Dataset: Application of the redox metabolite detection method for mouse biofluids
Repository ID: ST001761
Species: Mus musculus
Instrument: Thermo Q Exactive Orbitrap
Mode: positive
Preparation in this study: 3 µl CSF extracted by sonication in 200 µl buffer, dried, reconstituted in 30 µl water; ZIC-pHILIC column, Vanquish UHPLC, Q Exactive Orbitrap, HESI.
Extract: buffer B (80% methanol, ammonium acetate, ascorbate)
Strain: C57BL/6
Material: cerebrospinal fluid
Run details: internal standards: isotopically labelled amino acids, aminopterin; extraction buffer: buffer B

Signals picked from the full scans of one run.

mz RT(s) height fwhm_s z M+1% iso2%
178.122 210 1.2e5 103 - - -
458.130 213 2.7e5 14 1 19 -
74.096 215 8.5e6 15 - - -
354.156 215 4.6e6 12 1 13 3
239.175 215 2.1e6 23 1 15 -
326.125 215 1.3e6 11 1 11 -
353.160 215 1.2e6 12 - - -
300.091 215 5.0e5 18 1 7 -
272.060 215 3.4e5 15 - - -
325.128 215 3.2e5 12 - - -
382.187 215 3.1e5 11 1 13 -
208.081 215 2.3e5 18 - - -
309.098 215 2.1e5 11 - - -
457.133 215 1.4e5 12 - - -
299.095 215 1.3e5 20 - - -
430.098 215 1.2e5 14 - - -
331.080 215 1.0e5 11 - - -
343.130 216 6.9e5 14 1 14 -
277.015 216 1.6e5 17 - - -
203.066 216 1.6e5 18 - - -
342.134 216 1.6e5 14 - - -
185.092 221 1.5e7 17 1 9 -
188.055 221 4.5e5 17 - - -
230.987 221 3.7e5 17 - - -
169.061 221 2.1e5 20 - - -
154.061 221 1.2e5 18 - - -
286.103 221 1.1e5 15 - - -
186.089 221 1.1e5 18 - - -
207.074 223 1.6e6 17 1 8 -
167.081 223 9.4e5 17 1 8 -
222.097 223 4.9e5 17 1 9 -
149.071 223 3.1e5 17 - - -
95.060 227 5.7e5 15 1 6 -
113.071 229 1.6e7 15 1 6 -
74.096 229 8.0e6 8 - - -
127.086 229 2.6e6 17 1 7 -
114.068 229 1.4e5 15 - - -
109.076 230 1.1e5 17 - - -
113.074 230 1.0e5 12 - - -
74.096 232 8.8e6 17 - - -
118.123 233 2.2e5 18 - - -
150.112 235 3.4e5 20 - - -
217.082 239 4.9e5 20 1 9 -
171.076 239 2.1e5 27 - - -
150.076 239 1.9e5 35 - - -
243.097 239 1.7e5 35 - - -
274.974 241 2.0e5 20 - - -
148.982 244 2.0e5 26 - - -
74.096 250 5.7e6 9 - - -
268.104 250 7.8e5 21 1 11 -
180.087 254 3.0e6 33 1 7 1
252.107 254 3.2e5 20 - - -
74.096 256 6.7e6 11 - - -
220.118 256 1.6e6 23 1 10 -
162.998 260 1.2e5 21 - - -
157.097 262 5.1e5 21 1 8 -
161.056 262 3.5e5 18 - - -
267.008 262 3.0e5 24 1 11 -
143.081 265 4.5e6 11 - - -
215.102 265 3.3e5 39 - - -
162.076 265 1.2e5 45 - - -
157.170 268 2.2e5 50 - - -
297.180 269 3.7e5 29 - - -
144.085 269 3.6e5 18 - - -
125.071 269 3.4e5 29 - - -
139.050 269 1.4e5 23 - - -
191.066 274 1.4e5 20 - - -
217.082 275 1.3e6 23 1 9 -
141.113 275 2.5e5 20 - - -
199.071 277 4.5e5 23 - - -
192.086 277 1.6e5 20 - - -
239.063 277 1.2e5 18 - - -
210.133 281 2.7e5 23 - - -
74.096 283 6.7e6 30 - - -
114.066 283 2.7e6 17 1 4 -
130.159 283 1.4e6 196 - - -
188.055 284 2.7e5 21 1 9 -
129.066 284 1.6e5 23 - - -
74.096 289 5.1e6 9 - - -
166.086 293 1.1e6 20 1 9 -
120.081 295 6.4e5 20 - - -
176.113 296 4.4e6 21 - - -
129.105 296 2.3e6 20 - - -
223.069 296 3.4e5 18 1 7 -
175.110 296 3.3e5 20 - - -
150.076 296 2.8e5 23 - - -
242.066 296 2.1e5 24 1 17 -
128.101 296 1.6e5 21 - - -
201.087 298 8.1e5 36 1 10 -
158.117 298 2.8e5 20 1 10 -
317.097 298 1.9e5 24 1 16 -
221.110 298 1.3e5 6 - - -
74.096 299 5.7e6 14 - - -
185.056 299 1.4e5 26 - - -
148.060 309 2.5e5 47 - - -
74.096 313 5.0e6 6 - - -
137.046 313 1.1e6 18 1 6 -
245.998 313 1.7e5 27 - - -
173.092 315 1.2e6 8 - - -
129.066 319 5.7e5 9 - - -
112.050 319 1.2e5 20 - - -
159.028 319 1.0e5 21 - - -
173.092 324 2.2e6 9 1 8 -
221.110 325 1.0e5 6 - - -
74.096 327 5.3e6 21 - - -
139.119 327 1.2e6 9 - - -
111.055 327 6.1e5 23 1 7 -
129.066 328 7.5e5 17 1 6 -
128.953 333 2.4e5 72 - - -
144.102 334 4.8e5 20 1 8 -
139.119 337 1.7e6 18 - - -
132.102 337 3.0e5 24 - - -
130.159 340 1.5e6 221 - - -
407.269 340 2.7e5 416 - - -
74.096 342 4.7e6 9 - - -
74.096 348 4.8e6 11 - - -
76.076 348 2.4e5 20 - - -
219.097 348 1.0e5 14 - - -
128.953 352 3.4e5 26 - - -
195.038 352 1.1e5 23 - - -
74.096 354 4.9e6 8 - - -
204.123 354 5.6e5 20 1 10 -
137.046 354 3.5e5 21 - - -
277.102 354 1.3e5 24 - - -
259.092 355 2.1e5 24 1 12 -
173.056 355 2.0e5 35 - - -
271.092 358 3.3e5 21 1 15 -
127.073 358 1.6e5 23 - - -
291.069 358 1.3e5 18 - - -
218.113 358 1.1e5 35 - - -
139.119 360 2.0e6 15 - - -
92.110 360 2.9e5 23 - - -
231.097 361 1.6e5 27 - - -
118.086 363 1.1e6 11 1 7 -
74.096 364 4.5e6 20 - - -
135.101 366 4.4e5 23 - - -
242.113 367 2.1e5 17 1 16 -
164.092 367 2.0e5 20 - - -
138.049 369 3.2e5 18 - - -
150.058 369 2.8e5 18 - - -
156.072 370 9.5e5 18 - - -
189.087 370 5.7e5 17 1 9 -
205.097 370 3.0e5 20 1 13 -
130.050 370 2.8e5 18 - - -
188.070 370 2.7e5 20 1 18 -
211.069 370 1.4e5 17 - - -
172.060 370 1.0e5 18 - - -
170.970 376 3.6e5 20 - - -
120.065 376 1.5e5 33 - - -
203.102 378 9.6e5 21 1 10 -
233.003 378 6.9e5 27 - - -
189.039 378 2.9e5 18 - - -
139.050 378 2.4e5 21 - - -
102.055 378 1.8e5 29 - - -
129.018 378 1.2e5 18 - - -
254.985 382 1.2e5 30 - - -
74.096 391 5.0e6 26 - - -
138.055 391 1.1e5 26 - - -
159.076 393 2.8e5 23 - - -
244.092 393 2.3e5 23 1 15 -
112.050 393 2.0e5 21 - - -
266.074 393 1.3e5 20 - - -
141.066 396 1.8e5 23 - - -
204.087 399 1.4e5 62 - - -
135.101 402 4.2e5 27 - - -
229.154 402 3.4e5 20 1 10 -
224.113 402 1.1e5 26 - - -
164.067 407 9.8e4 130 - - -
282.119 411 1.4e5 23 - - -
74.096 416 4.4e6 8 - - -
185.165 416 2.5e5 36 1 10 -
203.139 416 1.0e5 18 - - -
128.953 420 4.7e5 44 - - -
74.096 422 4.7e6 15 - - -
118.086 422 3.1e5 18 - - -
170.092 422 2.8e5 21 1 7 -
244.079 422 1.6e5 44 - - -
195.038 422 1.0e5 20 - - -
257.074 422 1.0e5 18 - - -
173.056 422 1.0e5 26 - - -
124.100 423 9.8e5 18 - - -
77.091 423 2.3e5 18 - - -
177.051 423 1.4e5 20 - - -
150.998 437 4.7e5 21 - - -
135.102 438 4.4e5 77 - - -
149.023 438 3.3e5 148 - - -
279.006 438 1.1e5 17 - - -
182.190 438 1.0e5 53 - - -
74.096 440 4.9e6 17 - - -
122.084 447 7.6e6 15 - - -
75.076 447 2.7e5 17 - - -
121.081 447 2.6e5 17 - - -
116.071 447 2.5e5 17 - - -
165.055 447 1.8e5 18 1 15 -
115.123 447 1.0e5 69 - - -
182.081 449 6.4e5 21 1 11 -
145.100 449 4.2e5 17 - - -
247.092 449 3.3e5 20 1 12 -
189.123 449 1.0e5 17 - - -
192.108 450 2.1e6 20 - - -
174.085 450 4.2e5 20 - - -
191.105 450 1.4e5 18 - - -
136.076 450 1.3e5 21 - - -
130.068 450 1.3e5 18 - - -
175.058 452 1.1e5 21 - - -
74.096 455 4.7e6 8 - - -
236.014 455 2.5e5 23 - - -
241.154 455 1.0e5 23 - - -
118.123 456 3.0e5 24 - - -
74.096 462 5.1e6 14 - - -
122.081 462 3.9e5 21 - - -
189.087 462 2.1e5 21 - - -
175.071 462 1.2e5 38 - - -
183.162 462 9.9e4 9 - - -
89.034 467 1.0e6 6 - - -
162.112 468 1.2e6 6 - - -
74.096 470 4.6e6 11 - - -
212.095 470 2.3e6 117 - - -
261.108 470 2.4e5 14 - - -
194.085 470 1.6e5 111 - - -
214.091 470 1.1e5 51 - - -
172.067 474 1.8e6 6 - - -
203.066 474 4.4e5 18 - - -
249.108 474 1.3e5 14 - - -
162.112 476 2.4e6 13 1 8 -
89.035 476 1.5e6 13 1 3 -
185.056 476 1.8e5 16 - - -
213.098 476 1.7e5 39 - - -
225.048 477 1.2e5 13 - - -
200.103 477 1.1e5 19 - - -
475.052 479 1.4e5 28 - - -
284.981 479 1.3e5 33 - - -
298.093 480 5.4e5 15 - - -
190.107 480 3.5e5 38 1 9 -
149.027 480 2.4e5 12 - - -
160.133 480 1.9e5 16 - - -
297.097 480 1.2e5 16 - - -
497.046 480 9.6e4 27 - - -
172.067 482 5.9e6 15 - - -
166.053 482 2.2e6 15 1 6 5
194.049 482 5.9e5 16 - - -
154.043 482 5.2e5 13 1 7 5
339.027 482 3.6e5 28 1 11 -
175.108 482 3.4e5 16 - - -
171.064 482 3.0e5 13 - - -
174.063 482 2.6e5 13 - - -
188.035 482 1.9e5 18 - - -
326.125 482 1.5e5 18 - - -
325.031 483 2.6e5 15 1 12 -
303.049 485 3.3e5 15 1 10 -
311.028 485 2.2e5 19 - - -
352.054 485 1.4e5 21 - - -
295.050 486 3.2e5 19 1 18 16
74.096 488 5.7e6 13 - - -
181.008 488 1.1e6 32 1 5 -
491.029 488 1.3e5 27 - - -
365.173 488 1.0e5 16 - - -
317.032 489 2.9e5 25 1 16 -
333.010 489 2.1e5 27 1 12 -
276.144 495 1.2e5 15 - - -
277.089 497 1.5e5 17 - - -
135.101 501 4.3e5 15 - - -
221.110 501 2.2e5 6 - - -
113.071 501 1.9e5 6 - - -
238.099 501 1.6e5 12 1 15 30
185.092 501 1.6e5 9 - - -
122.084 501 1.0e5 6 - - -
205.068 503 1.4e6 18 1 6 2
128.953 507 1.7e5 38 - - -
74.096 509 6.7e6 18 - - -
203.066 513 1.2e5 21 - - -
263.073 517 5.8e5 20 1 8 -
310.113 517 5.4e5 15 1 12 -
332.095 517 3.4e5 15 1 13 -
219.097 517 2.4e5 21 1 9 -
274.092 517 2.3e5 17 1 15 -
292.102 517 1.9e5 17 1 13 -
521.381 517 1.6e5 36 - - -
354.077 517 1.1e5 17 - - -
120.065 521 1.1e6 11 1 5 -
441.162 523 2.4e6 14 1 19 3
250.051 523 1.4e5 33 - - -
74.096 524 6.6e6 11 - - -
125.076 524 7.7e5 15 - - -
102.055 524 1.7e5 17 - - -
156.077 527 4.7e6 23 1 7 1
164.085 527 3.7e5 24 - - -
164.091 527 1.7e5 21 - - -
177.051 527 1.1e5 17 - - -
178.059 529 9.0e5 15 1 7 -
165.051 530 1.6e5 36 - - -
187.070 532 1.4e6 17 - - -
118.079 532 1.1e6 15 - - -
165.088 533 7.4e6 24 - - -
74.096 533 7.0e6 11 - - -
234.077 533 1.3e6 29 1 8 4
154.059 533 3.9e5 9 - - -
136.048 533 2.1e5 12 - - -
110.071 533 1.9e5 26 - - -
493.350 533 1.4e5 36 - - -
203.052 535 9.9e6 27 1 7 1
244.079 535 8.2e5 29 - - -
383.115 535 3.2e5 27 1 14 -
132.066 535 1.1e5 12 - - -
386.145 535 1.0e5 26 - - -
180.978 535 9.6e4 30 - - -
219.026 536 2.1e5 26 - - -
302.070 536 1.6e5 38 - - -
280.091 536 1.1e5 12 - - -
133.074 538 4.0e5 15 - - -
132.071 538 3.4e5 8 - - -
261.120 538 1.2e5 33 - - -
132.070 538 1.1e5 12 - - -
132.077 539 4.3e7 15 1 0 -
133.080 539 1.6e6 15 1 9 -
90.055 539 1.2e6 15 1 6 -
391.101 539 7.1e5 11 1 16 -
94.062 539 2.7e5 14 - - -
390.105 539 1.9e5 11 - - -
255.145 539 1.3e5 12 - - -
281.029 539 1.3e5 11 - - -
198.097 539 1.3e5 35 - - -
180.086 539 1.3e5 39 - - -
245.082 539 1.0e5 26 - - -
385.003 539 9.8e4 17 - - -
258.110 541 7.7e5 14 1 9 -
307.026 541 6.0e5 26 1 6 -
104.071 541 3.0e5 161 - - -
132.072 541 2.8e5 15 - - -
114.066 541 2.3e5 15 - - -
407.075 541 1.1e5 14 - - -
495.075 541 9.7e4 12 - - -
129.066 542 2.7e5 19 - - -
132.081 542 1.8e5 17 - - -
306.029 542 1.5e5 29 - - -
390.051 544 1.8e5 17 1 21 -
406.028 544 1.6e5 15 - - -
148.004 544 1.1e5 14 - - -
159.998 545 3.4e5 19 - - -
440.976 545 1.8e5 16 - - -
126.022 547 8.3e5 16 - - -
135.101 547 5.8e5 60 - - -
231.982 547 3.8e5 19 - - -
217.129 547 3.1e5 15 - - -
221.110 547 1.3e5 6 - - -
113.071 547 1.1e5 19 - - -
74.096 548 9.1e6 9 - - -
149.023 548 3.8e5 404 - - -
147.076 550 5.8e7 18 1 5 1
84.044 550 1.8e6 16 1 6 -
171.076 550 4.3e5 18 1 10 -
169.986 550 2.2e5 18 - - -
436.342 550 2.2e5 176 - - -
365.086 550 1.4e5 15 - - -
130.050 551 4.8e7 16 1 5 1
148.073 551 4.1e5 19 - - -
378.039 551 1.2e5 12 - - -
338.036 551 1.0e5 12 - - -
331.092 553 1.6e5 12 - - -
102.055 553 1.4e5 18 - - -
147.029 553 1.1e5 18 - - -
131.053 554 2.4e6 18 1 10 1
101.071 554 5.3e5 16 - - -
111.092 554 2.4e5 104 - - -
400.033 554 1.8e5 15 - - -
147.069 554 1.6e5 18 - - -
130.043 554 1.4e5 18 - - -
353.074 554 1.2e5 15 - - -
147.083 556 3.6e5 12 - - -
130.055 556 3.1e5 16 - - -
315.127 556 2.5e5 9 - - -
130.054 556 1.9e5 19 - - -
249.108 556 1.4e5 18 - - -
207.014 556 1.3e5 15 - - -
315.115 556 1.2e5 13 - - -
147.087 556 1.1e5 12 - - -
130.058 556 1.0e5 18 - - -
169.058 557 1.0e7 12 1 6 1
74.096 557 1.0e7 9 - - -
151.048 557 1.7e6 10 1 5 -
191.040 557 1.3e6 15 1 6 -
152.032 557 9.0e5 12 1 6 -
185.032 557 8.4e5 10 1 6 7
194.117 557 6.1e5 229 - - -
359.091 557 2.4e5 10 - - -
337.096 557 1.7e5 13 1 21 -
131.047 557 1.7e5 18 - - -
183.149 557 1.2e5 14 - - -
226.050 557 1.2e5 15 - - -
210.072 557 1.2e5 17 - - -
337.108 557 1.1e5 12 - - -
476.394 557 1.0e5 54 - - -
189.123 557 9.8e4 9 - - -
234.077 559 6.3e5 11 1 7 -
250.050 559 1.5e5 11 - - -
146.092 559 1.2e5 15 - - -
147.085 559 1.2e5 16 - - -
213.022 562 1.2e5 12 - - -
209.038 562 1.0e5 12 - - -
74.096 563 8.0e6 9 - - -
